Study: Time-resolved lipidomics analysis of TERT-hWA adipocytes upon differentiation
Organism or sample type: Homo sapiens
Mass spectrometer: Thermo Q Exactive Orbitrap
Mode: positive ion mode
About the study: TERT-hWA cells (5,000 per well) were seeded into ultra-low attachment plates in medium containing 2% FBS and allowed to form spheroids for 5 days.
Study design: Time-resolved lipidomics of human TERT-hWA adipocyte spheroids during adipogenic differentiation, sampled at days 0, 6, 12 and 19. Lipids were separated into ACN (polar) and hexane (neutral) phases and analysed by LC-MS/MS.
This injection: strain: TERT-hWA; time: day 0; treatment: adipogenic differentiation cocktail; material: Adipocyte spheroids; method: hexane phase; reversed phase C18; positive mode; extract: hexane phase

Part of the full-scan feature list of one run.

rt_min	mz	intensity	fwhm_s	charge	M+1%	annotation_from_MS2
0.76	300.2020	1.4e7	8	1	12	C12H26O7 [M+NH4]+
0.76	344.2281	8.5e6	8	1	13	C14H30O8 [M+NH4]+
0.76	256.1758	8.3e6	8	1	11	C10H22O6 [M+NH4]+
0.76	283.1755	4.8e6	8	-	-
0.76	388.2545	4.6e6	8	-	-
0.76	261.1120	3.9e6	8	-	-
0.76	432.2810	3.1e6	8	1	21
0.76	300.1833	2.0e6	8	-	-
0.76	476.3071	1.9e6	8	-	-
0.76	344.2101	1.2e6	8	-	-
0.76	520.3335	1.2e6	8	-	-	C22H46O12 [M+NH4]+
0.76	402.2340	1.0e6	8	1	16
0.76	314.1814	9.9e5	11	-	-
0.76	327.2016	7.5e5	8	-	-
0.76	564.3598	7.3e5	8	-	-	C24H54NO13+
0.76	388.2359	6.7e5	8	-	-
0.76	446.2604	6.4e5	8	-	-
0.76	490.2866	4.7e5	8	-	-
0.76	498.9021	4.2e5	13	-	-
0.76	335.1255	2.9e5	10	-	-
0.76	556.8608	2.5e5	10	-	-
0.81	284.1709	3.4e6	8	-	-
0.81	328.1969	3.2e6	11	-	-
0.81	314.2177	2.9e6	8	-	-
0.81	284.2071	2.3e6	11	1	12
0.81	270.1915	2.2e6	8	-	-
0.81	267.1443	2.0e6	8	-	-	C11H23O7+
0.81	358.2437	1.7e6	8	-	-
0.81	284.1877	1.3e6	11	-	-
0.81	298.1865	1.2e6	13	-	-	C12H28NO7+
0.81	402.2705	1.2e6	8	-	-
0.81	362.1595	9.0e5	8	-	-
0.81	328.2333	8.8e5	13	1	13
0.81	328.2132	8.3e5	13	-	-
0.81	289.1262	7.6e5	8	-	-
0.81	372.2230	7.1e5	11	-	-
0.81	254.1603	6.2e5	11	-	-
0.81	446.2966	5.3e5	8	-	-
0.81	416.2495	4.1e5	11	-	-
0.81	430.2655	3.4e5	11	-	-
0.81	283.1913	2.8e5	13	-	-
0.81	460.2759	2.8e5	11	-	-
0.81	298.2034	2.7e5	8	-	-
0.81	270.9780	2.6e5	8	-	-
0.81	372.2595	2.6e5	13	-	-
0.85	324.2536	9.7e6	11	1	19
0.85	318.1528	7.9e6	8	1	13
0.85	264.1446	5.6e6	8	-	-	C11H22NO6+
0.85	272.1109	3.1e6	11	1	10
0.85	341.2286	2.8e6	11	1	15
0.85	251.1858	2.6e6	8	1	15	C12H27O5+
0.85	280.2276	2.3e6	8	-	-	C17H30NO2+
0.85	285.1676	1.5e6	8	-	-
0.85	295.1867	1.5e6	8	-	-
0.85	294.2433	1.3e6	8	-	-	C18H32NO2+
0.85	312.2021	1.2e6	11	-	-	C13H30NO7+
0.85	268.1759	1.1e6	11	-	-
0.85	273.1676	1.1e6	11	-	-
0.85	267.1566	1.0e6	8	-	-
0.85	342.2128	9.0e5	11	-	-
0.85	283.1520	8.2e5	11	-	-
0.85	298.2228	7.1e5	11	-	-
0.85	386.2390	7.1e5	13	-	-	C16H36NO9+
0.85	254.1966	6.9e5	11	-	-
0.85	309.2276	5.2e5	8	-	-
0.85	356.2284	5.2e5	11	-	-
0.85	290.2330	5.1e5	8	-	-
0.85	444.2450	5.0e5	8	-	-
0.85	282.1915	4.3e5	11	-	-
0.85	306.2281	3.6e5	16	-	-
0.85	368.2623	3.6e5	11	-	-
0.85	400.2187	3.5e5	8	-	-
0.85	326.2176	3.2e5	11	-	-
0.85	260.1861	2.8e5	11	-	-
0.85	288.2174	2.7e5	16	-	-
0.90	252.2174	3.6e6	16	-	-
0.90	268.2123	1.6e6	11	-	-
0.90	322.1866	1.1e6	11	-	-
0.90	296.2436	9.0e5	11	-	-
0.90	292.2123	8.2e5	11	-	-
0.90	292.2639	6.8e5	8	-	-	C19H34NO+
0.90	277.1287	6.5e5	11	-	-	C12H21O7+
0.90	255.1574	5.8e5	11	-	-
0.90	299.1106	5.8e5	11	-	-
0.90	312.2384	4.8e5	11	-	-
0.90	384.2962	4.8e5	8	-	-
0.90	269.1366	3.8e5	11	-	-
0.90	288.9224	2.5e5	11	-	-
0.90	327.1786	2.5e5	11	-	-
0.94	323.2181	4.5e5	11	-	-
0.94	400.3064	3.9e5	8	-	-	C22H42NO5+
0.99	353.2286	9.4e5	11	-	-
0.99	372.0664	6.7e5	13	-	-
0.99	279.0937	6.0e5	11	1	22
0.99	322.2591	3.3e5	11	-	-
0.99	308.1708	2.9e5	11	-	-
0.99	300.2537	2.5e5	13	-	-
0.99	299.1832	2.4e5	8	-	-
1.03	327.0084	1.2e6	11	-	-
1.03	329.0054	1.2e6	11	1	9
1.03	375.3374	9.7e5	11	1	25	C24H43N2O+
1.03	374.0633	6.0e5	11	-	-
1.03	343.2958	3.7e5	16	-	-	C19H39N2O3+
1.03	272.2587	3.6e5	13	-	-
1.03	432.2387	3.1e5	8	1	26
1.03	290.2693	2.9e5	8	-	-	C16H36NO3+
1.03	266.2330	2.8e5	13	-	-	C13H32NO4+
1.03	498.3949	2.7e5	8	-	-
1.07	318.1914	2.9e6	11	1	16	C15H28NO6+
1.07	301.1649	4.7e5	11	-	-
1.07	323.1469	4.0e5	11	-	-
1.07	346.2228	3.4e5	11	-	-
1.21	342.2279	2.4e5	13	-	-	C18H32NO5+
1.34	354.2854	4.0e6	11	1	18	C17H40NO6+
1.34	372.1364	6.6e5	13	1	21
1.34	327.0784	5.0e5	13	1	20
1.34	382.3168	3.4e5	8	-	-
1.34	253.1802	2.8e5	13	-	-	C15H25O3+
1.34	300.2173	2.4e5	13	1	15	C16H30NO4+
1.39	323.2221	2.9e5	11	-	-
1.39	356.2436	2.7e5	13	-	-	C19H34NO5+
1.43	320.2072	5.9e6	11	1	17
1.43	348.2385	5.8e6	11	1	19
1.43	325.1626	6.6e5	13	1	16
1.52	294.2068	7.1e6	11	1	18	C17H28NO3+
1.52	322.2380	6.5e6	11	1	20
1.52	388.2124	6.5e5	11	1	24
1.52	277.1803	4.6e5	11	-	-
1.52	384.2751	3.1e5	19	1	21
1.52	360.1809	2.6e5	11	-	-
1.52	343.1545	2.4e5	11	-	-
1.56	339.2171	3.2e5	11	-	-
1.56	382.2593	3.2e5	11	-	-
1.61	267.1958	3.1e6	11	1	18	C16H27O3+
1.61	312.2537	1.4e6	11	1	19
1.65	344.1860	4.2e5	11	-	-	C20H26NO4+
1.69	358.2017	2.9e7	11	1	23	C21H28NO4+
1.69	313.1437	1.7e7	11	1	21
1.69	335.1257	5.3e6	11	1	21
1.69	351.0999	1.1e6	11	1	19
1.69	330.1704	4.8e5	11	-	-	C19H24NO4+
1.83	267.1724	3.9e6	14	1	14
1.83	312.2302	1.5e6	14	1	16
1.88	279.1595	1.9e7	11	1	18	C16H23O4+
1.88	324.2173	1.5e7	11	1	19	C18H30NO4+
1.88	301.1414	6.4e6	11	1	17
1.88	304.2638	8.8e5	11	1	21	C20H34NO+
1.88	317.1154	4.4e5	11	-	-
1.88	441.3305	3.1e5	16	2	44
1.88	463.3436	2.5e5	16	2	63
1.92	406.2806	3.3e6	11	1	20
1.92	383.2046	1.4e6	11	1	21
1.92	361.2225	1.1e6	11	1	18	Tributyl citrate, C18H32O7 [M+H]+
1.92	378.2492	1.1e6	11	1	23
1.92	259.1909	8.0e5	11	1	18
1.92	304.2489	6.5e5	11	-	-
1.92	399.2513	3.0e5	14	-	-
1.92	419.3173	2.9e5	16	2	46
1.97	273.1853	6.1e5	11	1	20
1.97	776.5740	3.6e5	16	1	38
1.97	318.2432	3.2e5	14	1	21
2.01	732.5479	5.2e5	16	1	41
2.06	688.5215	7.8e5	16	1	39
2.10	644.4953	1.0e6	16	1	37
2.10	414.1834	4.6e5	22	1	22
2.15	600.4690	1.4e6	16	1	33
2.15	482.3697	2.3e5	19	1	28	C24H52NO8+
2.19	438.3433	2.5e5	19	1	24	C22H48NO7+
2.23	556.4427	1.8e6	19	1	32
2.23	634.4534	3.0e5	16	1	37
2.23	374.2694	2.8e5	8	-	-
2.23	329.2113	2.5e5	11	-	-
2.28	512.4165	2.2e6	16	1	28	C26H58NO8+
2.28	590.4271	5.9e5	16	1	35
2.28	348.2384	4.6e5	11	-	-	C17H34NO6+
2.28	376.2698	4.5e5	11	-	-
2.37	468.3902	2.6e6	16	1	26
2.37	448.2911	2.2e6	11	1	24
2.37	403.2332	1.2e6	11	1	23
2.37	546.4009	1.2e6	16	1	32	C29H56NO8+
2.37	425.2151	9.2e5	11	1	24
2.42	424.3638	2.8e6	16	1	24
2.42	502.3745	2.3e6	16	1	30	C27H52NO7+
2.51	458.3482	2.9e6	17	1	28
2.51	380.3374	2.2e6	16	1	21
2.51	408.3689	5.1e5	19	1	24
2.51	486.3795	4.4e5	17	1	28
2.51	332.2798	2.8e5	16	1	20
2.51	363.3108	2.6e5	19	1	20
2.56	414.3219	2.6e6	16	1	27	C23H44NO5+
2.56	442.3533	7.3e5	16	1	27
2.56	304.2486	4.0e5	14	-	-
2.56	340.2486	2.5e5	16	1	19
2.60	336.3110	1.4e6	19	1	20
2.60	364.3424	6.9e5	19	1	20
2.60	319.2846	2.9e5	19	1	19
2.60	368.2800	2.5e5	16	1	24
2.65	370.2955	1.6e6	19	1	23	C21H40NO4+
2.65	398.3270	9.2e5	19	1	27
2.65	732.5478	2.6e5	13	1	32
